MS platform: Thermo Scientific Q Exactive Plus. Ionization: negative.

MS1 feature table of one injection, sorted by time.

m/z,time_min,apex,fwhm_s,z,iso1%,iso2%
147.066,1.96,6.4e5,2,-,-,-
346.126,1.96,1.8e5,9,1,13,-
273.110,1.96,1.3e5,7,1,14,-
174.077,1.96,4.6e5,6,1,7,-
211.073,1.99,6.1e5,7,1,9,-
112.986,2.01,4.4e5,3,-,-,-
231.099,2.01,9.0e4,8,1,10,8
222.063,2.01,9.0e4,6,-,-,-
288.120,2.01,5.3e5,7,1,11,-
169.014,2.01,9.6e4,7,-,-,-
421.183,2.02,1.5e5,10,1,19,-
320.092,2.06,1.2e5,7,-,-,-
202.072,2.07,7.7e5,7,1,9,-
284.125,2.07,5.2e5,13,1,13,-
243.051,2.08,2.1e5,7,1,11,-
89.024,2.10,1.1e6,16,-,-,-
237.088,2.12,9.5e4,7,1,12,-
655.222,2.15,1.1e5,9,1,27,32
218.997,2.15,9.4e4,8,-,-,-
682.241,2.15,7.7e5,9,1,29,9
619.245,2.15,2.3e5,8,1,26,7
173.082,2.18,7.2e5,5,1,9,-
332.147,2.19,9.7e4,11,1,14,-
112.986,2.20,4.7e5,11,-,-,-
214.880,2.21,1.2e5,31,-,-,-
188.093,2.22,1.2e5,9,1,11,-
130.087,2.23,3.2e5,29,-,-,-
205.035,2.23,3.1e5,7,1,7,-
112.986,2.24,4.8e5,8,-,-,-
135.045,2.25,2.7e5,8,1,9,-
89.024,2.28,1.0e6,6,-,-,-
241.899,2.28,8.8e4,27,-,-,-
537.194,2.29,1.5e5,8,1,26,-
633.189,2.29,9.7e4,8,1,26,7
215.140,2.31,4.5e5,7,1,13,-
89.024,2.32,1.1e6,7,-,-,-
328.086,2.32,1.3e5,9,1,15,-
165.042,2.33,8.0e5,9,-,-,-
245.114,2.36,3.1e5,9,1,11,-
179.039,2.37,3.6e5,7,1,7,-
112.986,2.38,4.8e5,2,-,-,-
197.046,2.39,1.1e5,7,-,-,-
88.988,2.41,8.3e5,80,-,-,-
360.141,2.41,1.5e5,9,1,15,-
224.057,2.43,2.5e5,7,-,-,-
492.184,2.43,2.5e5,8,1,21,5
213.125,2.44,3.8e5,33,1,11,-
784.348,2.44,1.6e5,6,1,38,11
503.198,2.46,2.8e5,34,-,-,-
115.040,2.48,6.3e5,9,1,5,-
520.188,2.48,1.2e5,22,-,-,-
144.067,2.49,5.4e5,7,1,6,-
112.986,2.49,5.2e5,7,-,-,-
277.086,2.49,9.5e5,8,1,11,5
165.075,2.49,7.8e5,6,-,-,-
227.997,2.50,1.2e5,7,-,-,-
190.018,2.52,9.8e4,8,-,-,-
117.056,2.54,1.5e5,18,-,-,-
251.140,2.55,1.1e6,7,1,14,-
314.136,2.55,1.5e5,8,1,18,-
101.024,2.56,2.4e5,439,-,-,-
88.004,2.56,1.1e5,152,-,-,-
218.997,2.58,9.3e4,7,-,-,-
302.136,2.58,1.1e5,15,-,-,-
122.025,2.61,2.8e5,9,1,7,-
166.014,2.61,9.9e4,7,-,-,-
332.146,2.61,9.8e4,7,1,15,-
326.100,2.62,1.0e5,10,1,18,-
274.093,2.62,9.0e4,9,-,-,-
310.002,2.62,3.4e5,23,-,-,-
406.162,2.64,6.2e5,8,1,23,4
277.060,2.64,3.7e5,8,1,12,30
355.076,2.64,1.9e5,9,-,-,-
161.046,2.65,2.5e5,13,1,8,-
173.082,2.65,1.2e5,10,-,-,-
326.125,2.65,4.9e5,18,1,17,-
230.997,2.66,1.3e5,39,-,-,-
318.010,2.67,2.2e5,20,-,-,-
193.018,2.69,2.4e5,6,1,8,-
429.075,2.70,4.0e5,11,1,22,14
375.091,2.70,1.2e5,6,-,-,-
712.220,2.70,9.6e4,6,1,37,-
147.045,2.70,5.3e5,10,-,-,-
232.059,2.70,4.6e5,14,-,-,-
312.095,2.70,1.7e5,10,-,-,-
389.120,2.70,1.6e5,8,1,18,-
437.083,2.70,1.4e5,10,1,28,7
474.073,2.70,1.3e5,11,-,-,-
548.149,2.70,1.1e5,8,1,39,22
218.013,2.70,1.1e5,6,-,-,-
165.069,2.70,9.3e4,10,-,-,-
210.077,2.70,9.3e4,10,-,-,-
351.005,2.70,9.2e4,11,1,18,-
146.966,2.71,3.5e5,20,-,-,-
281.099,2.71,1.3e5,8,1,12,-
593.147,2.71,1.0e5,8,1,41,-
144.067,2.73,4.9e5,8,-,-,-
308.994,2.73,1.2e5,23,-,-,-
540.168,2.73,1.2e5,11,1,23,-
89.024,2.75,1.1e6,3,-,-,-
